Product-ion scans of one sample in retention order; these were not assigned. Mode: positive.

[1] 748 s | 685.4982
133.088  123 / 138.136  123 / 139.149  102 / 166.099  129 / 176.077  133 / 264.271  127 / 297.275  110 / 314.214  102 / 319.273  106 / 343.182  119 / 407.320  110 / 413.271  104 / 494.582  119 / 506.165  114 / 567.502  117 / 572.488  112 / 617.508  999 / 618.521  252 / 619.523  123 / 621.641  112 / 682.612  114 / 683.349  123

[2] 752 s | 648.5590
99.089  266 / 120.983  284 / 137.128  275 / 193.193  321 / 198.223  330 / 264.270  999 / 282.282  339 / 282.314  788 / 300.283  280 / 331.265  261 / 494.566  371 / 511.582  312 / 520.484  257 / 533.482  394 / 538.609  280 / 564.545  280 / 587.526  408 / 588.524  303 / 588.643  280 / 627.612  257 / 645.547  385 / 648.557  536

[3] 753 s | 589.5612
54.955  94 / 95.086  104 / 120.962  94 / 201.171  91 / 228.221  94 / 261.329  85 / 270.272  106 / 271.238  88 / 283.270  103 / 297.289  95 / 306.278  213 / 307.312  138 / 308.292  999 / 309.295  153 / 310.308  134 / 325.322  351 / 326.325  202 / 327.331  100 / 333.180  92 / 545.568  88 / 586.563  92 / 587.584  91

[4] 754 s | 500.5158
223.231  100 / 232.259  104 / 232.996  106 / 240.273  87 / 241.285  92 / 249.176  100 / 255.072  104 / 259.286  162 / 269.298  108 / 272.280  90 / 274.307  106 / 283.295  106 / 289.167  98 / 317.222  125 / 455.260  139 / 455.375  102 / 479.530  100 / 491.906  100 / 497.571  551 / 498.399  92 / 498.558  239 / 500.512  999

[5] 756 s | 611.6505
111.126  133 / 112.139  150 / 121.117  114 / 133.107  108 / 149.075  100 / 199.179  106 / 215.101  129 / 264.314  98 / 276.305  112 / 282.352  100 / 283.188  102 / 314.329  116 / 322.348  123 / 323.359  96 / 335.183  150 / 339.352  114 / 508.657  96 / 555.660  112 / 577.047  112 / 577.611  108 / 609.464  112 / 611.647  999

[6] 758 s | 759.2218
167.060  228 / 184.073  999 / 185.076  263 / 221.085  408 / 239.095  335 / 240.108  237 / 281.049  261 / 299.063  747 / 300.068  287 / 301.063  292 / 355.073  790 / 356.067  299 / 357.067  247 / 360.024  261 / 361.028  351 / 415.030  358 / 429.094  845 / 430.091  332 / 494.566  306 / 503.098  339 / 504.106  318 / 505.103  223

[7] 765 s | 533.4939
95.067  985 / 124.091  736 / 133.090  666 / 148.988  832 / 249.146  749 / 264.266  805 / 268.298  999 / 278.290  666 / 282.313  860 / 284.279  777 / 286.313  930 / 303.228  847 / 330.325  791 / 395.240  763 / 419.194  930 / 430.431  777 / 434.461  916 / 485.432  749 / 515.448  708 / 531.337  666 / 531.529  805 / 531.546  680

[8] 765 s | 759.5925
124.087  128 / 134.048  116 / 184.074  999 / 193.195  109 / 199.206  99 / 200.189  120 / 228.183  109 / 250.085  105 / 281.059  124 / 334.308  120 / 339.283  235 / 347.286  128 / 363.212  109 / 429.087  128 / 510.581  163 / 519.459  103 / 575.485  101 / 643.514  126 / 755.774  116 / 756.573  107 / 756.698  101 / 757.774  120

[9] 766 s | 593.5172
228.231  137 / 229.232  147 / 239.244  140 / 247.261  142 / 256.265  254 / 264.275  336 / 287.204  127 / 310.308  140 / 311.230  165 / 313.284  201 / 314.271  168 / 325.900  140 / 326.381  140 / 326.995  150 / 328.316  153 / 340.291  158 / 422.430  160 / 510.561  135 / 539.649  175 / 590.569  297 / 591.576  290 / 593.509  999

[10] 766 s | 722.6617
130.099  240 / 137.061  222 / 164.007  252 / 164.039  225 / 200.116  167 / 207.019  164 / 224.094  167 / 259.274  167 / 264.178  185 / 283.179  167 / 308.330  185 / 310.904  194 / 353.223  176 / 374.254  164 / 390.229  173 / 534.521  188 / 579.504  304 / 580.531  161 / 605.551  322 / 719.494  161 / 720.571  249 / 722.661  999

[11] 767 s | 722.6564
124.093  192 / 127.089  198 / 132.101  186 / 142.164  195 / 184.071  180 / 184.106  195 / 255.238  171 / 260.141  219 / 266.168  201 / 291.233  186 / 385.070  174 / 490.365  186 / 495.570  252 / 510.564  414 / 511.574  207 / 539.577  180 / 577.525  177 / 578.524  294 / 699.932  204 / 719.576  231 / 720.806  303 / 722.657  999

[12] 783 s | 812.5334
110.015  103 / 141.116  98 / 164.007  99 / 184.073  612 / 185.080  90 / 206.929  101 / 207.995  999 / 226.955  98 / 260.160  123 / 321.246  90 / 365.205  117 / 426.741  95 / 508.578  139 / 509.577  142 / 531.301  95 / 602.568  122 / 605.543  110 / 727.565  93 / 748.061  101 / 751.617  104 / 809.568  117 / 812.527  131

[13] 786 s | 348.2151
124.088  70 / 125.096  90 / 137.101  79 / 148.086  458 / 149.089  105 / 163.189  74 / 165.127  88 / 166.117  57 / 173.093  63 / 186.938  58 / 206.139  263 / 207.134  64 / 230.140  999 / 231.139  116 / 248.143  135 / 267.149  58 / 274.166  60 / 275.165  69 / 289.140  64 / 292.099  60 / 305.185  66 / 309.185  58

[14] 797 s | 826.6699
138.050  98 / 184.071  999 / 185.086  144 / 190.910  150 / 204.086  199 / 207.041  131 / 248.239  111 / 264.273  172 / 288.926  121 / 354.198  100 / 554.300  107 / 573.002  98 / 605.565  98 / 616.588  123 / 621.591  113 / 628.574  174 / 647.607  123 / 687.641  107 / 744.620  103 / 809.687  107 / 810.663  142 / 824.565  117

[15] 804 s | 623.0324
125.992  252 / 144.062  268 / 189.061  338 / 221.187  306 / 292.116  414 / 333.958  301 / 362.904  306 / 376.977  360 / 418.000  306 / 439.171  274 / 444.423  258 / 463.172  295 / 475.995  322 / 477.996  306 / 480.756  301 / 504.896  258 / 540.008  644 / 540.058  397 / 541.010  268 / 593.146  285 / 602.004  263 / 623.033  999

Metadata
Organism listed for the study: Pseudomonas aeruginosa group
MS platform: maXis
Health: cystic fibrosis
Setting: pH 5
Material: sputum culture in artificial CF medium
Dataset: WinCF pH Experiments
Accession: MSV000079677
